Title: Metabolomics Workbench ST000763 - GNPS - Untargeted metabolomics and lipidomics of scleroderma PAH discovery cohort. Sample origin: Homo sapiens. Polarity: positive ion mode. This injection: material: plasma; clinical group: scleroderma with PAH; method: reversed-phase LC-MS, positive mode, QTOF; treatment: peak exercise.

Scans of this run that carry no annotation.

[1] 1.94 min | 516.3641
mz_array: [100.1138, 104.1082, 161.0194, 327.2910, 413.2656, 417.1043, 417.2194, 457.2899, 499.2952, 516.3613]
intensity_array: [2, 3, 1, 3, 3, 1, 1, 34, 1, 100]

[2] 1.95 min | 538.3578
mz_array: [100.1140, 259.0133, 409.1066, 439.2446, 465.1764, 478.1849, 480.3440, 503.4136, 521.4232, 538.3521]
intensity_array: [29, 27, 16, 27, 50, 24, 94, 35, 32, 100]

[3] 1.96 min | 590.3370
mz_array: [88.1136, 100.1127, 165.0305, 183.0410, 229.0022, 379.1067, 435.1683, 491.2323, 532.3406, 590.3362]
intensity_array: [4, 5, 2, 6, 19, 5, 92, 21, 4, 100]

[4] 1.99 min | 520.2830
mz_array: [100.1135, 171.1162, 184.0739, 227.0449, 257.0558, 283.1094, 313.1219, 447.1943, 503.2556, 520.2847]
intensity_array: [6, 4, 3, 3, 2, 3, 22, 40, 100, 15]

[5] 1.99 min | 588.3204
mz_array: [83.0874, 100.1134, 244.9977, 321.0309, 377.0907, 433.1544, 489.2236, 532.2600, 588.3205]
intensity_array: [1, 19, 1, 1, 4, 31, 1, 2, 100]

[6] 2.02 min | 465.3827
mz_array: [89.0617, 100.1145, 195.0370, 213.0524, 259.0149, 283.1746, 405.2034, 448.2202, 448.2384, 448.3376]
intensity_array: [18, 17, 24, 91, 100, 67, 16, 23, 26, 27]

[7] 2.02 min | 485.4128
mz_array: [133.0856, 135.0947, 283.1770, 284.1695, 284.1889, 285.1823, 286.1843, 468.3772, 468.3964, 485.4148]
intensity_array: [4, 4, 5, 6, 4, 31, 14, 10, 5, 100]

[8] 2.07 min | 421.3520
mz_array: [89.0614, 130.0288, 133.0864, 186.0833, 239.1487, 257.0028, 339.0699, 362.2346, 404.2328, 421.3476]
intensity_array: [12, 9, 16, 11, 100, 38, 10, 18, 49, 77]

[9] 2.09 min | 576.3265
mz_array: [88.1139, 119.0860, 133.0649, 263.1281, 307.1170, 397.2007, 411.1782, 433.1541, 531.2734, 576.3233]
intensity_array: [33, 31, 7, 13, 5, 14, 7, 9, 73, 100]

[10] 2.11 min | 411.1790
mz_array: [133.0643, 215.1176, 243.1039, 296.1805, 304.6891, 304.7035, 310.1715, 327.0793, 327.0988, 411.1740]
intensity_array: [62, 10, 11, 6, 10, 4, 25, 8, 4, 100]

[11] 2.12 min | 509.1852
mz_array: [223.0498, 279.1133, 321.0291, 379.0993, 380.0983, 397.0638, 436.1636, 453.1185, 492.2238, 509.1837]
intensity_array: [8, 3, 6, 7, 8, 5, 6, 14, 23, 100]

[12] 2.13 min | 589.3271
mz_array: [59.0637, 100.1139, 101.1137, 377.0930, 378.0963, 433.1510, 434.1563, 531.2756, 587.4496, 589.3245]
intensity_array: [20, 7, 3, 1, 1, 7, 14, 2, 1, 100]

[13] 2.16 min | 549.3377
mz_array: [119.0862, 120.0894, 133.0650, 263.1281, 264.1314, 397.2014, 398.2053, 412.1848, 489.2169, 532.2762]
intensity_array: [44, 19, 11, 12, 10, 7, 16, 9, 9, 100]

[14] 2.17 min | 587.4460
mz_array: [101.1080, 235.1056, 236.1103, 281.0743, 282.0785, 428.7467, 429.2566, 487.2371, 488.2388, 570.4812]
intensity_array: [8, 15, 5, 13, 6, 8, 10, 33, 100, 7]

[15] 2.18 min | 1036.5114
mz_array: [119.0858, 307.1181, 397.2010, 411.1805, 531.2721, 547.2673, 548.2999, 1036.5059]
intensity_array: [4, 2, 6, 3, 100, 2, 44, 48]

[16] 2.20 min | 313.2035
mz_array: [91.0555, 149.0237, 205.0857, 239.0668, 295.1949, 296.1980]
intensity_array: [37, 41, 13, 3, 100, 2]

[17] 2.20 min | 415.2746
mz_array: [119.0859, 295.1949, 355.2146, 355.2480]
intensity_array: [2, 100, 14, 8]

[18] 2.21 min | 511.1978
mz_array: [104.1103, 184.0736, 185.0775, 295.2018, 391.1326, 453.1847, 455.1364, 455.1737, 493.3524, 511.1977]
intensity_array: [3, 12, 3, 2, 1, 2, 32, 1, 7, 100]

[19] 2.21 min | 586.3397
mz_array: [100.1118, 133.0861, 235.1115, 281.0695, 281.2474, 317.2693, 372.2292, 373.2344, 487.2345, 586.3403]
intensity_array: [3, 3, 12, 11, 5, 6, 9, 10, 100, 56]

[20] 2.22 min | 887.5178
mz_array: [355.2859, 399.3110, 573.4221, 631.3092, 631.3541, 827.4617, 827.5294, 829.4977, 829.6481, 846.6235]
intensity_array: [20, 100, 25, 29, 26, 13, 27, 14, 19, 19]

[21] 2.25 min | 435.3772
mz_array: [59.0613, 127.0868, 229.0033, 279.2094, 334.2000, 336.1981, 352.2092, 377.1999, 417.3311, 435.3788]
intensity_array: [19, 8, 19, 14, 11, 10, 23, 49, 9, 100]

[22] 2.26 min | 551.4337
mz_array: [119.0866, 120.0910, 184.0754, 237.1611, 238.1673, 295.1948, 414.2038, 491.2308, 534.2917, 551.4352]
intensity_array: [5, 2, 3, 3, 3, 100, 2, 3, 24, 99]

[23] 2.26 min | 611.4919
mz_array: [184.0726, 295.1940, 355.2191, 506.3558, 524.3683, 551.4324, 576.4642, 594.4797]
intensity_array: [6, 79, 4, 3, 62, 100, 3, 2]

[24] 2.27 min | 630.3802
mz_array: [100.1135, 119.0862, 133.0642, 263.1272, 307.1185, 397.2005, 411.1790, 417.2594, 531.2741, 630.3771]
intensity_array: [11, 12, 4, 5, 2, 8, 4, 2, 46, 100]

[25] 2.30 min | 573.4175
mz_array: [88.1142, 411.1664, 453.1875, 471.2050, 513.2269, 513.2429, 513.3307, 554.3275, 555.3409, 573.4226]
intensity_array: [6, 7, 100, 5, 5, 4, 9, 4, 5, 77]

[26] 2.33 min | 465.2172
mz_array: [119.0870, 220.1244, 223.1469, 225.0691, 235.1485, 237.1649, 259.0128, 281.1112, 313.1286, 331.1472]
intensity_array: [7, 42, 15, 6, 83, 15, 10, 8, 11, 100]

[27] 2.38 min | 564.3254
mz_array: [100.1132, 220.1245, 223.1495, 235.1474, 237.1661, 313.1365, 331.1462, 465.2194, 505.2585, 564.3252]
intensity_array: [4, 7, 5, 35, 7, 3, 42, 9, 4, 100]

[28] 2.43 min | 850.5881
mz_array: [465.2340, 487.2788, 546.3522, 568.3372, 850.5894]
intensity_array: [14, 10, 54, 5, 100]

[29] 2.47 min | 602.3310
mz_array: [83.0866, 100.1132, 244.9966, 377.0952, 433.1551, 503.2310, 532.2582, 541.2139, 541.2292, 602.3371]
intensity_array: [1, 10, 1, 5, 31, 1, 2, 1, 1, 100]

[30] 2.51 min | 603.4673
mz_array: [59.0645, 100.1126, 101.1171, 321.2098, 378.1001, 395.1738, 433.1543, 434.1538, 542.2077, 603.4614]
intensity_array: [2, 6, 2, 100, 2, 4, 8, 18, 2, 74]

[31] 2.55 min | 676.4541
mz_array: [100.1128, 184.0746, 435.1723, 557.1517, 616.1788, 616.2229, 616.4576, 637.3036, 638.3119, 676.4535]
intensity_array: [1, 17, 2, 2, 23, 2, 1, 3, 1, 100]

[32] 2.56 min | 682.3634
mz_array: [337.0205, 393.0850, 469.1139, 525.1793, 581.2429, 637.3055, 682.3632]
intensity_array: [1, 1, 1, 3, 12, 25, 100]

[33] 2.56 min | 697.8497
mz_array: [100.1136, 525.1779, 526.1803, 581.2430, 582.2460, 637.3023, 638.3071, 659.2859, 660.2912, 697.8470]
intensity_array: [5, 8, 5, 33, 26, 61, 100, 69, 6, 11]

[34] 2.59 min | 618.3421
mz_array: [88.0770, 88.1138, 119.0859, 133.0657, 263.1287, 307.1191, 397.2000, 411.1812, 531.2744]
intensity_array: [9, 56, 22, 5, 7, 4, 12, 6, 100]

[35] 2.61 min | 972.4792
mz_array: [525.1774, 581.2410, 637.3033, 638.3085, 654.3304, 655.3323, 972.4794]
intensity_array: [3, 16, 100, 11, 34, 3, 25]

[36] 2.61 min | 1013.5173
mz_array: [100.1136, 581.2403, 637.3057, 638.3068, 654.3311, 655.3336, 736.4093, 737.4141, 974.9283, 1013.5144]
intensity_array: [3, 11, 94, 7, 24, 3, 100, 8, 4, 40]

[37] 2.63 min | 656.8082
mz_array: [527.1902, 581.2419, 582.2490, 583.2476, 584.2545, 637.3054, 639.3120, 640.3150, 654.3331, 656.8101]
intensity_array: [9, 34, 11, 36, 8, 100, 92, 33, 15, 34]

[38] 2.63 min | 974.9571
mz_array: [581.2396, 637.3033, 638.3039, 639.3096, 654.3306, 655.3320, 659.2879, 660.2878, 966.4526, 974.9578]
intensity_array: [14, 100, 20, 8, 21, 4, 72, 7, 6, 73]

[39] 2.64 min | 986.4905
mz_array: [581.2435, 637.3046, 638.2996, 654.3282, 659.2841, 660.2818, 675.2563, 682.3612, 683.3742, 986.5007]
intensity_array: [15, 99, 4, 20, 7, 3, 3, 100, 3, 42]

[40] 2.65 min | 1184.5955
mz_array: [119.0862, 397.2016, 411.1813, 531.2746, 548.3015, 637.3058, 654.3334, 1184.5970]
intensity_array: [2, 6, 3, 100, 9, 12, 5, 49]

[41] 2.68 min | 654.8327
mz_array: [337.0233, 393.0866, 469.1225, 525.1814, 526.1846, 581.2443, 582.2471, 637.3068, 638.3108, 654.8375]
intensity_array: [4, 4, 2, 13, 6, 48, 31, 100, 99, 2]

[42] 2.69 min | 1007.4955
mz_array: [369.2962, 370.3022, 371.3051, 638.3163, 659.2878, 887.6853, 947.4887, 947.5170, 947.7103, 1007.5024]
intensity_array: [90, 100, 48, 12, 11, 12, 13, 42, 13, 25]

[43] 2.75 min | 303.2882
mz_array: [88.1140, 89.0621, 89.1169, 107.0736, 138.9678, 139.0025, 165.0886, 181.0202, 199.0231, 220.1085]
intensity_array: [65, 60, 49, 100, 52, 36, 54, 47, 52, 44]

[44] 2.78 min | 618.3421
mz_array: [88.0770, 88.1134, 119.0862, 133.0648, 263.1280, 307.1170, 397.2017, 411.1802, 531.2746]
intensity_array: [19, 78, 18, 4, 8, 4, 11, 6, 100]

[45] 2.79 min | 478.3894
mz_array: [59.0627, 88.0770, 88.1133, 100.1131, 165.0954, 320.2017, 391.2276, 443.3022, 478.3837]
intensity_array: [5, 22, 89, 5, 2, 3, 3, 4, 100]

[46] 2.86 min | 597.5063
mz_array: [59.0631, 137.0600, 281.2475, 403.3584, 404.3612, 455.1372, 469.3646, 544.3726, 562.4902, 579.4984]
intensity_array: [24, 23, 10, 27, 100, 12, 9, 30, 22, 13]

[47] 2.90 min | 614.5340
mz_array: [179.1455, 245.2239, 263.2354, 281.2487, 299.2592, 317.2686, 561.4833, 579.4956, 597.5158, 614.5291]
intensity_array: [6, 16, 34, 100, 36, 83, 15, 33, 38, 41]

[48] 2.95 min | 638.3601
mz_array: [100.1135, 159.0773, 526.1841, 539.2559, 553.2579, 582.2344, 582.2502, 603.3935, 621.2994, 638.3600]
intensity_array: [11, 2, 1, 9, 3, 2, 4, 2, 2, 100]

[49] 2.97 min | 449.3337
mz_array: [59.0625, 306.9390, 308.1766, 350.3341, 366.1701, 366.1784, 366.2140, 386.2948, 391.2156, 431.3446]
intensity_array: [100, 8, 14, 31, 17, 11, 15, 9, 9, 32]

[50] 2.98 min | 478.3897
mz_array: [88.0769, 88.1134, 100.1129, 379.3226, 395.2023, 443.3450, 478.3860]
intensity_array: [20, 100, 2, 2, 3, 4, 99]

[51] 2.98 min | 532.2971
mz_array: [119.0861, 120.0894, 133.0651, 134.0687, 263.1290, 264.1318, 308.1229, 397.2012, 398.2046, 412.1844]
intensity_array: [100, 36, 19, 8, 13, 12, 6, 8, 19, 14]

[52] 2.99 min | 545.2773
mz_array: [165.0313, 183.0412, 229.0026, 379.1067, 435.1694, 545.2784]
intensity_array: [3, 13, 30, 10, 100, 42]

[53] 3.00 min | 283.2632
mz_array: [102.9709, 114.9623, 121.0988, 135.1156, 171.1339, 191.1870, 196.1464, 247.2436, 265.2555, 283.2643]
intensity_array: [16, 36, 16, 17, 16, 22, 16, 36, 58, 100]

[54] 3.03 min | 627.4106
mz_array: [203.1443, 219.1735, 434.3719, 610.3997, 627.4103]
intensity_array: [3, 100, 11, 8, 87]

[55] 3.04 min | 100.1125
mz_array: [53.0423, 55.0579, 83.0881, 100.1147]
intensity_array: [4, 100, 69, 52]

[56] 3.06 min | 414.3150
mz_array: [88.0783, 88.1137, 100.1136, 102.1302, 275.2561, 325.3123, 365.3035, 397.2917, 397.3438, 414.3173]
intensity_array: [19, 100, 29, 22, 88, 17, 14, 24, 17, 49]

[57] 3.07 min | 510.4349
mz_array: [88.1137, 100.1136, 177.1101, 184.0730, 367.2834, 405.2613, 457.4012, 492.3486, 493.4063, 510.4389]
intensity_array: [4, 15, 6, 20, 5, 9, 6, 12, 33, 100]

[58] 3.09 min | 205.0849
mz_array: [78.9888, 84.9996, 103.0128, 118.0849, 127.1249, 145.0517, 160.0997, 162.1268]
intensity_array: [37, 64, 98, 15, 31, 100, 35, 53]

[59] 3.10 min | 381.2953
mz_array: [84.0828, 100.1126, 102.1269, 143.1544, 280.2021, 296.1285, 298.1617, 323.2260, 363.3081, 381.2982]
intensity_array: [2, 2, 1, 2, 2, 2, 2, 40, 2, 100]

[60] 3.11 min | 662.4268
mz_array: [161.1319, 263.2351, 301.1420, 329.1364, 347.1499, 403.2478, 421.2590, 609.3820, 627.3871, 662.4227]
intensity_array: [25, 7, 7, 5, 8, 11, 9, 4, 51, 100]
